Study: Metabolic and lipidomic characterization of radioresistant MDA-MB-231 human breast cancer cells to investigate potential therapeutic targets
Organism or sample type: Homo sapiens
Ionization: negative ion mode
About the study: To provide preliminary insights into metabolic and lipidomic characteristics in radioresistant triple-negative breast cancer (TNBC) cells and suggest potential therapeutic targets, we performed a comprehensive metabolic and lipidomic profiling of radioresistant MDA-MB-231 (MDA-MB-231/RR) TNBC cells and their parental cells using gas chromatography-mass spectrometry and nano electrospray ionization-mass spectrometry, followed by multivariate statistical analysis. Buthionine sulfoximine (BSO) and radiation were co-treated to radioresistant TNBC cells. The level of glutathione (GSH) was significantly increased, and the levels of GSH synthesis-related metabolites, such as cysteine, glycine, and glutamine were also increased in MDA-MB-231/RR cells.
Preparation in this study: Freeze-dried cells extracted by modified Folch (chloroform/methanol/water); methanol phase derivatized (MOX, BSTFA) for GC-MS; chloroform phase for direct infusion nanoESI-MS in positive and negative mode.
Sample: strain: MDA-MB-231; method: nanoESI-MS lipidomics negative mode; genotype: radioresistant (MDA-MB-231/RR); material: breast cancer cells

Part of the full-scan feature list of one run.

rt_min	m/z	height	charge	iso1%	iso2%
0.95	632.1	4.6e3	-	-	-
0.95	566.9	4.4e3	-	-	-
0.95	639.9	4.2e3	-	-	-
0.95	599.3	4.2e3	-	-	-
0.95	762.5	4.0e3	-	-	-
0.95	658.4	3.1e3	-	-	-
0.96	789.1	5.6e3	-	-	-
0.96	567.8	4.8e3	-	-	-
0.96	776.6	3.3e3	-	-	-
0.96	628.5	3.0e3	-	-	-
0.96	635.0	3.0e3	-	-	-
0.96	612.8	6.2e3	-	-	-
0.96	613.9	4.9e3	-	-	-
0.96	640.1	4.5e3	-	-	-
0.96	863.6	4.2e3	-	-	-
0.96	624.2	3.5e3	-	-	-
0.96	599.3	3.5e3	-	-	-
0.96	630.2	3.3e3	-	-	-
0.96	609.0	6.3e3	-	-	-
0.96	760.6	6.1e3	-	-	-
0.96	590.2	5.1e3	-	-	-
0.96	537.7	4.0e3	-	-	-
0.96	1014.5	2.9e3	1	68	-
0.96	560.7	6.0e3	-	-	-
0.96	580.5	4.4e3	-	-	-
0.96	1040.4	3.3e3	-	-	-
0.96	886.6	6.3e3	-	-	-
0.96	550.0	5.0e3	-	-	-
0.96	747.3	3.9e3	-	-	-
0.96	622.2	3.1e3	-	-	-
0.97	568.1	8.2e3	-	-	-
0.97	561.7	7.7e3	-	-	-
0.97	718.6	6.6e3	-	-	-
0.97	597.9	4.2e3	-	-	-
0.97	509.0	4.1e3	-	-	-
0.97	551.0	3.7e3	-	-	-
0.97	576.4	3.3e3	-	-	-
0.97	596.0	6.9e3	-	-	-
0.97	805.8	4.0e3	-	-	-
0.97	1067.9	3.6e3	-	-	-
0.97	1069.3	3.6e3	-	-	-
0.97	509.5	3.2e3	-	-	-
0.97	667.1	3.2e3	-	-	-
0.97	774.5	3.0e3	-	-	-
0.97	611.9	7.5e3	-	-	-
0.97	575.9	4.7e3	-	-	-
0.97	616.7	3.5e3	-	-	-
0.97	595.1	6.1e3	-	-	-
0.97	666.2	5.5e3	-	-	-
0.97	560.3	3.6e3	-	-	-
0.97	606.1	3.3e3	-	-	-
0.97	591.5	3.3e3	-	-	-
0.98	578.0	7.6e3	-	-	-
0.98	586.4	6.4e3	-	-	-
0.98	1065.8	4.4e3	-	-	-
0.98	804.4	3.4e3	-	-	-
0.98	624.1	3.1e3	-	-	-
0.98	831.6	3.6e3	-	-	-
0.98	1087.6	3.3e3	-	-	-
0.98	835.7	5.8e3	-	-	-
0.98	595.0	5.3e3	-	-	-
0.98	844.5	3.4e3	-	-	-
0.98	1060.3	2.9e3	1	94	-
0.98	566.7	6.5e3	-	-	-
0.98	761.5	5.2e3	1	57	-
0.98	590.1	5.1e3	-	-	-
0.98	1041.6	3.4e3	-	-	-
0.99	576.1	5.9e3	-	-	-
0.99	804.5	4.0e3	-	-	-
0.99	721.4	3.4e3	-	-	-
0.99	628.2	3.4e3	-	-	-
0.99	716.5	3.3e3	-	-	-
0.99	549.2	3.2e3	-	-	-
0.99	608.5	6.8e3	-	-	-
0.99	790.4	5.5e3	1	55	-
0.99	806.8	5.3e3	-	-	-
0.99	719.6	5.1e3	-	-	-
0.99	593.2	4.7e3	-	-	-
0.99	834.3	4.4e3	-	-	-
0.99	1068.1	3.7e3	-	-	-
0.99	629.7	3.0e3	-	-	-
0.99	614.1	5.5e3	-	-	-
0.99	626.2	4.3e3	-	-	-
0.99	659.0	3.5e3	-	-	-
0.99	579.6	3.3e3	-	-	-
0.99	1070.8	3.1e3	-	-	-
0.99	744.6	3.1e3	-	-	-
0.99	592.9	3.0e3	-	-	-
0.99	610.2	8.2e3	-	-	-
0.99	587.5	5.8e3	-	-	-
0.99	819.5	5.3e3	-	-	-
0.99	538.8	4.4e3	-	-	-
0.99	629.5	3.1e3	-	-	-
0.99	865.6	3.0e3	-	-	-
0.99	549.1	2.9e3	-	-	-
0.99	561.4	6.1e3	-	-	-
0.99	560.0	4.4e3	-	-	-
0.99	863.5	4.1e3	-	-	-
0.99	560.3	3.9e3	-	-	-
0.99	1040.0	3.3e3	1	91	-
